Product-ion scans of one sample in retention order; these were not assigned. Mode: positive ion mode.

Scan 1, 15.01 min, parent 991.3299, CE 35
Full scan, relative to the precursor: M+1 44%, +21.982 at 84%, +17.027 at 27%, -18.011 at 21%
551.835; 22 / 723.982; 53 / 741.287; 100 / 835.959; 26

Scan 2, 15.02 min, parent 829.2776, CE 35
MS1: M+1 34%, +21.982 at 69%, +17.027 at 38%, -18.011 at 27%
448.261; 16 / 517.110; 48 / 624.183; 100 / 637.052; 35 / 716.427; 33
756.882; 19 / 810.653; 60

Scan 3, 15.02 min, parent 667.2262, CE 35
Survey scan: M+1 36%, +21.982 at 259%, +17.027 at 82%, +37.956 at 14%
383.062; 42 / 426.954; 38 / 460.480; 22 / 475.229; 71 / 486.564; 100
487.192; 35 / 504.863; 38 / 512.145; 18 / 533.146; 42 / 559.533; 96
570.794; 32 / 577.256; 10 / 631.185; 57 / 649.648; 38

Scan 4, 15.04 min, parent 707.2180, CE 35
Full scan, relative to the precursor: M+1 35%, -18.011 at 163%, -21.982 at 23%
365.247; 100 / 405.469; 1 / 527.285; 3 / 559.067; 1 / 572.907; 2
630.987; 2 / 657.669; 1 / 670.247; 4 / 671.109; 3

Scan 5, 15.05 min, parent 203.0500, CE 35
113.003; 37 / 142.882; 37 / 154.989; 16 / 160.822; 21 / 166.942; 28
172.951; 11 / 175.073; 30 / 185.021; 100

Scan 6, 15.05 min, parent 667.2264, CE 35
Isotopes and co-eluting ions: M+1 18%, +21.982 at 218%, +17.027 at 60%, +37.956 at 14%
324.874; 100 / 467.707; 35 / 485.447; 53 / 533.354; 75 / 569.069; 36

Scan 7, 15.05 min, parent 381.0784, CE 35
201.115; 21 / 247.159; 17 / 261.109; 25 / 265.151; 22 / 277.094; 9
280.984; 53 / 291.076; 60 / 297.209; 13 / 309.240; 16 / 311.804; 16
318.760; 9 / 344.689; 23 / 362.145; 28 / 363.066; 100

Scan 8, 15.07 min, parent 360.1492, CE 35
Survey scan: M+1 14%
162.851; 3 / 289.029; 3 / 324.906; 100 / 341.916; 6

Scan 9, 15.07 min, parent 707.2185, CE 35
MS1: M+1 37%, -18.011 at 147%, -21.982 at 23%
337.263; 2 / 365.240; 100 / 527.120; 4 / 544.286; 1 / 661.678; 2

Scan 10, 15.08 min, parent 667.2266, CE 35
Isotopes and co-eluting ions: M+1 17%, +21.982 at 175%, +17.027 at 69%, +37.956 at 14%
533.115; 79 / 634.564; 100 / 648.723; 27

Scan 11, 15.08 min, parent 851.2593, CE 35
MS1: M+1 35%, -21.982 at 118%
365.151; 4 / 467.211; 4 / 509.318; 33 / 527.341; 43 / 599.226; 2
602.484; 5 / 629.329; 5 / 671.397; 48 / 689.363; 100 / 690.471; 3
731.274; 3 / 791.288; 35 / 792.154; 8 / 833.611; 5

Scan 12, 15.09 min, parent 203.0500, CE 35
112.981; 39 / 128.968; 4 / 139.049; 11 / 143.032; 75 / 158.923; 9
184.995; 100 / 193.770; 12

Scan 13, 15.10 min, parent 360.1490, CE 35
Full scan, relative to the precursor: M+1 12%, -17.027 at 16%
144.992; 2 / 162.977; 5 / 288.733; 2 / 324.914; 100 / 342.100; 12
342.888; 8

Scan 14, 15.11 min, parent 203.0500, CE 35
113.017; 17 / 127.925; 2 / 130.883; 3 / 131.893; 3 / 138.832; 9
143.050; 19 / 145.088; 3 / 157.155; 13 / 161.019; 4 / 165.950; 3
166.896; 5 / 172.960; 10 / 185.109; 100 / 186.087; 7

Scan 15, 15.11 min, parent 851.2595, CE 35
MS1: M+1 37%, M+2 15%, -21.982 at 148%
347.265; 7 / 365.075; 2 / 509.312; 23 / 527.283; 28 / 629.440; 5
671.279; 34 / 672.180; 3 / 689.386; 100 / 690.300; 6 / 750.103; 2
772.085; 2 / 791.386; 41 / 792.458; 4 / 833.163; 7

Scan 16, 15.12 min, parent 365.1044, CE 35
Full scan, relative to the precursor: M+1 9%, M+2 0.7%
185.015; 20 / 186.063; 3 / 203.144; 83 / 204.144; 48 / 237.100; 2
274.924; 12 / 276.097; 17 / 305.160; 62 / 306.197; 78 / 322.123; 4
336.056; 2 / 342.711; 2 / 347.096; 39 / 348.209; 100

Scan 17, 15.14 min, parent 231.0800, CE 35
140.925; 6 / 152.978; 4 / 167.154; 2 / 169.015; 4 / 170.890; 5
183.229; 3 / 185.017; 100 / 186.867; 9 / 190.060; 4 / 194.874; 3
201.995; 2 / 203.034; 8 / 212.985; 29 / 222.049; 4

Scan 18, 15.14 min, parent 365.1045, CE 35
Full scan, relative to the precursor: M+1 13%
185.052; 8 / 186.001; 6 / 203.046; 80 / 204.120; 56 / 221.003; 8
245.051; 4 / 246.103; 5 / 275.311; 20 / 276.198; 26 / 305.098; 50
306.104; 92 / 329.932; 8 / 347.083; 43 / 348.236; 100

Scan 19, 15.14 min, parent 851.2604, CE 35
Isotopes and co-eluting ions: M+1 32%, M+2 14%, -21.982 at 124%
347.284; 4 / 365.175; 2 / 467.317; 2 / 509.332; 34 / 527.265; 36
629.364; 3 / 671.315; 44 / 689.296; 100 / 690.271; 3 / 731.275; 6
791.440; 39 / 792.449; 7 / 833.277; 4 / 834.044; 2

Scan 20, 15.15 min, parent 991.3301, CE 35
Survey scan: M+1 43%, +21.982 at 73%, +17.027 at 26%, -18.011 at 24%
449.528; 12 / 649.554; 10 / 810.160; 10 / 845.769; 100 / 934.236; 50

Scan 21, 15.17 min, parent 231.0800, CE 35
96.992; 2 / 116.872; 5 / 140.954; 14 / 171.005; 8 / 183.130; 7
184.983; 100 / 198.937; 2 / 201.107; 3 / 203.224; 2 / 208.163; 5
211.197; 2 / 213.120; 60 / 214.247; 3 / 221.960; 10

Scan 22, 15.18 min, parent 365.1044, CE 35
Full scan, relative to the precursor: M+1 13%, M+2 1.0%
185.016; 11 / 186.156; 7 / 202.893; 45 / 203.998; 31 / 250.952; 2
276.205; 7 / 305.114; 52 / 306.036; 47 / 317.900; 3 / 330.070; 2
347.229; 29 / 348.257; 100 / 349.228; 3

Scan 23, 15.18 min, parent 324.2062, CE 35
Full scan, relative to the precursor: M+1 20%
212.093; 3 / 268.115; 100

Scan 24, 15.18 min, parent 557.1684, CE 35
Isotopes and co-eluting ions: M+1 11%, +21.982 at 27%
215.217; 11 / 336.842; 2 / 347.108; 2 / 365.225; 100 / 377.054; 8
393.327; 2 / 395.104; 4 / 423.183; 3 / 437.031; 25 / 439.334; 1
467.259; 3 / 497.029; 3 / 511.338; 3 / 539.315; 4

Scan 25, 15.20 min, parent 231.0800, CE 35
96.975; 3 / 128.857; 2 / 140.837; 32 / 163.098; 4 / 167.034; 8
177.030; 2 / 182.883; 5 / 185.061; 100 / 186.888; 7 / 189.951; 15
194.991; 6 / 213.060; 54

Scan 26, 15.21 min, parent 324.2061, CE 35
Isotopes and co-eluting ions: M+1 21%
212.209; 1 / 233.911; 1 / 268.202; 100 / 305.933; 2

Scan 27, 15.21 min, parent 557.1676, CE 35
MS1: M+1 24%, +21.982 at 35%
215.181; 16 / 287.327; 3 / 307.107; 3 / 365.237; 100 / 377.144; 4
400.201; 2 / 437.086; 21 / 439.060; 3 / 441.252; 4 / 452.349; 5
483.470; 3 / 497.080; 27 / 521.276; 2 / 538.937; 8

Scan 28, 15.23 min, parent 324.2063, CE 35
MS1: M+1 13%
212.168; 5 / 268.139; 100

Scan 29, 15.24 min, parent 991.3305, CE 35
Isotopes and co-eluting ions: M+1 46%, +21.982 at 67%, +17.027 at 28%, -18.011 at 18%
634.724; 100 / 652.497; 21 / 672.092; 47 / 689.248; 89 / 735.597; 17
811.721; 57 / 949.129; 21 / 974.641; 67

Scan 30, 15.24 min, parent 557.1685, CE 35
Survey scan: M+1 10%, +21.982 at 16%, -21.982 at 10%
215.091; 24 / 256.849; 5 / 305.179; 3 / 323.393; 3 / 347.932; 3
365.208; 100 / 431.204; 5 / 437.114; 7 / 457.032; 10 / 466.830; 14
497.174; 4 / 520.411; 4 / 521.077; 7 / 539.250; 11

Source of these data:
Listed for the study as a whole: food metagenome, blank sample
Mass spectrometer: LTQ-FT (Thermo Fisher Scientific)
Sample: organism: food metagenome; food: Bread
Dataset: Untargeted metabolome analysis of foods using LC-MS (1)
